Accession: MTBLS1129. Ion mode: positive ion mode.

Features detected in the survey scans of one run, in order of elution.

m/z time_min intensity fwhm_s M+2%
259.242 7.69 6.9e3 4 -
193.158 7.69 6.7e3 3 -
406.265 7.69 6.3e3 35 -
818.595 7.69 6.3e3 3 -
179.141 7.69 6.2e3 2 -
149.133 7.69 6.1e3 2 -
163.148 7.69 6.0e3 3 -
565.313 7.69 5.9e3 15 -
207.173 7.69 5.6e3 3 -
133.100 7.69 5.5e3 2 -
303.216 7.69 5.0e3 3 -
614.458 7.69 4.8e3 2 -
182.962 7.69 4.8e3 93 -
599.503 7.69 4.6e3 19 -
601.516 7.69 4.4e3 21 -
135.117 7.69 4.2e3 4 -
711.537 7.69 3.9e3 3 -
165.126 7.69 3.9e3 2 -
376.320 7.69 3.8e3 1 -
105.069 7.69 3.8e3 3 -
325.211 7.69 2.4e4 3 -
335.165 7.69 1.7e4 3 -
790.562 7.69 1.5e4 4 -
361.235 7.69 1.5e4 12 -
666.480 7.69 1.4e4 3 -
740.553 7.69 1.4e4 3 -
742.551 7.69 1.4e4 2 -
764.547 7.69 1.1e4 3 -
856.575 7.69 9.5e3 3 -
848.535 7.69 9.4e3 3 -
707.374 7.69 9.1e3 3 -
796.623 7.69 8.5e3 4 -
393.198 7.69 8.2e3 3 -
341.162 7.69 6.6e3 3 -
147.116 7.69 6.3e3 3 -
846.526 7.69 6.2e3 3 -
872.537 7.69 5.8e3 3 -
425.215 7.69 5.5e3 8 -
822.529 7.69 5.5e3 3 -
743.564 7.69 5.2e3 2 -
575.504 7.69 4.6e3 48 -
119.084 7.69 4.4e3 3 -
203.178 7.69 4.4e3 3 -
625.519 7.69 4.0e3 29 -
709.372 7.69 3.7e3 2 -
588.433 7.69 3.6e3 4 -
719.579 7.69 3.5e3 31 -
450.292 7.70 7.8e3 26 -
802.519 7.70 6.8e3 3 -
437.197 7.70 5.8e3 5 -
645.298 7.70 4.0e3 16 -
362.242 7.71 4.5e3 7 -
441.250 7.71 7.9e3 3 -
247.241 7.72 1.8e4 3 -
358.305 7.72 1.5e4 3 -
379.281 7.72 9.5e3 3 -
283.261 7.72 7.0e3 3 -
623.315 7.72 1.5e4 16 -
358.300 7.72 1.4e4 3 -
341.304 7.72 1.0e4 13 -
199.188 7.72 1.0e4 102 -
133.063 7.72 3.7e3 32 -
227.627 7.72 3.6e3 2 -
407.315 7.73 6.1e3 3 -
429.296 7.73 5.9e3 3 -
363.267 7.73 5.6e3 2 -
353.266 7.73 1.5e4 3 -
415.235 7.73 1.3e4 3 -
429.301 7.73 5.0e3 3 -
770.609 7.73 4.9e3 3 -
716.542 7.73 3.8e3 4 -
185.115 7.74 9.9e3 34 -
239.237 7.74 5.6e3 3 -
205.633 7.74 5.4e3 3 -
399.257 7.74 4.7e3 7 -
359.244 7.75 5.4e3 3 -
383.203 7.77 5.2e3 16 -
742.549 7.78 6.9e3 8 -
770.594 7.78 4.8e3 2 -
217.104 7.78 6.9e3 13 -
893.558 7.78 5.8e3 14 -
400.305 7.78 4.8e3 56 -
796.517 7.78 4.6e3 3 -
889.527 7.78 3.6e3 10 -
510.355 7.79 1.6e4 3 -
427.304 7.79 7.5e3 28 -
865.515 7.79 3.7e3 11 -
210.127 7.79 1.5e4 2 -
359.238 7.79 5.5e3 3 -
166.106 7.79 5.0e3 3 -
280.095 7.79 4.7e3 14 -
281.216 7.79 4.5e3 2 -
574.383 7.80 2.2e4 3 -
371.367 7.80 1.7e4 18 -
584.471 7.80 4.9e3 3 -
733.555 7.81 6.0e3 16 -
256.263 7.81 4.3e3 5 -
512.502 7.81 1.8e4 5 -
331.264 7.81 6.9e3 2 -
375.226 7.81 6.8e3 3 -
471.327 7.82 4.1e3 3 -
549.410 7.82 4.1e3 4 -
554.418 7.82 1.4e4 3 -
385.261 7.82 1.2e4 3 -
425.276 7.82 8.1e3 2 -
104.106 7.82 7.9e3 6 -
362.236 7.82 6.7e3 5 -
481.209 7.82 5.6e3 4 44
540.448 7.82 5.5e3 3 -
577.915 7.82 5.3e3 4 -
228.625 7.82 4.1e3 4 -
218.641 7.82 3.8e3 4 -
198.630 7.82 3.8e3 4 -
227.627 7.83 7.8e3 4 -
368.284 7.83 7.7e3 3 -
713.443 7.83 7.1e3 15 -
437.193 7.83 6.8e3 15 -
386.257 7.83 5.8e3 2 -
415.213 7.83 4.4e3 5 -
135.118 7.83 4.1e3 4 -
207.115 7.83 4.1e3 3 -
545.399 7.83 4.0e3 3 -
822.474 7.83 3.8e3 3 -
536.370 7.83 1.8e4 3 -
558.357 7.83 6.7e3 4 -
494.317 7.84 9.8e3 31 -
558.348 7.84 6.9e3 4 -
743.556 7.84 4.0e3 5 -
559.391 7.84 3.8e3 3 -
578.418 7.84 2.1e4 4 -
484.471 7.84 1.1e4 3 -
496.417 7.84 4.3e3 3 -
363.182 7.85 2.2e4 3 36
600.398 7.85 8.5e3 3 -
501.373 7.85 4.6e3 3 -
351.225 7.86 8.3e3 2 -
457.348 7.86 5.8e3 3 -
770.590 7.86 5.1e3 3 -
220.023 7.87 3.8e3 11 -
371.102 7.87 2.1e4 2 24
355.070 7.87 2.0e4 2 -
99.513 7.87 1.5e4 23 -
100.956 7.87 8.0e3 24 -
731.527 7.87 6.9e3 27 -
69.994 7.87 4.3e3 25 -
700.512 7.87 4.0e3 5 -
165.990 7.88 1.2e4 97 -
445.336 7.88 4.5e3 45 -
562.126 7.88 3.5e3 2 -
248.059 7.88 3.8e3 7 -
194.153 7.89 1.7e4 111 -
766.563 7.89 1.1e4 7 -
280.098 7.89 4.3e3 2 -
217.104 7.89 6.9e3 5 -
836.609 7.89 3.6e3 5 -
98.961 7.90 2.0e4 24 -
728.567 7.90 7.5e3 3 -
142.988 7.90 6.6e3 25 -
100.510 7.90 6.5e3 24 -
140.996 7.90 1.6e4 26 -
703.844 7.90 5.9e3 19 -
882.491 7.91 5.8e3 32 -
893.555 7.91 6.6e3 21 -
280.095 7.91 4.2e3 7 -
560.408 7.91 4.0e3 4 -
867.540 7.92 2.3e4 34 -
865.515 7.92 4.2e3 23 -
220.026 7.92 3.8e3 2 -
863.507 7.92 3.6e3 34 -
167.987 7.92 5.2e3 71 -
247.167 7.92 3.9e3 13 -
143.959 7.93 1.1e4 25 -
428.334 7.93 7.6e3 13 -
825.481 7.93 5.1e3 31 -
700.507 7.93 3.9e3 3 -
742.535 7.93 7.5e3 3 -
186.981 7.93 7.2e3 24 -
91.505 7.94 1.8e4 25 -
471.333 7.94 4.4e3 18 -
184.985 7.94 1.8e4 24 -
236.070 7.94 6.2e3 7 -
328.319 7.94 6.0e3 3 -
560.417 7.94 3.7e3 4 -
796.517 7.96 5.9e3 11 -
742.554 7.96 7.6e3 2 -
383.199 7.96 4.4e3 2 -
604.442 7.96 3.7e3 4 -
91.008 7.96 3.7e3 24 -
709.487 7.97 4.3e3 3 -
604.435 7.97 4.0e3 8 -
472.362 7.98 6.9e3 9 -
145.954 7.98 4.4e3 25 -
883.501 7.98 3.8e3 26 -
163.098 7.98 3.6e3 16 -
538.331 7.98 1.7e4 3 -
494.590 7.98 4.1e3 3 -
165.115 7.98 3.6e3 4 -
536.403 7.99 4.4e3 4 -
667.557 7.99 5.4e3 4 -
536.410 7.99 4.2e3 2 -
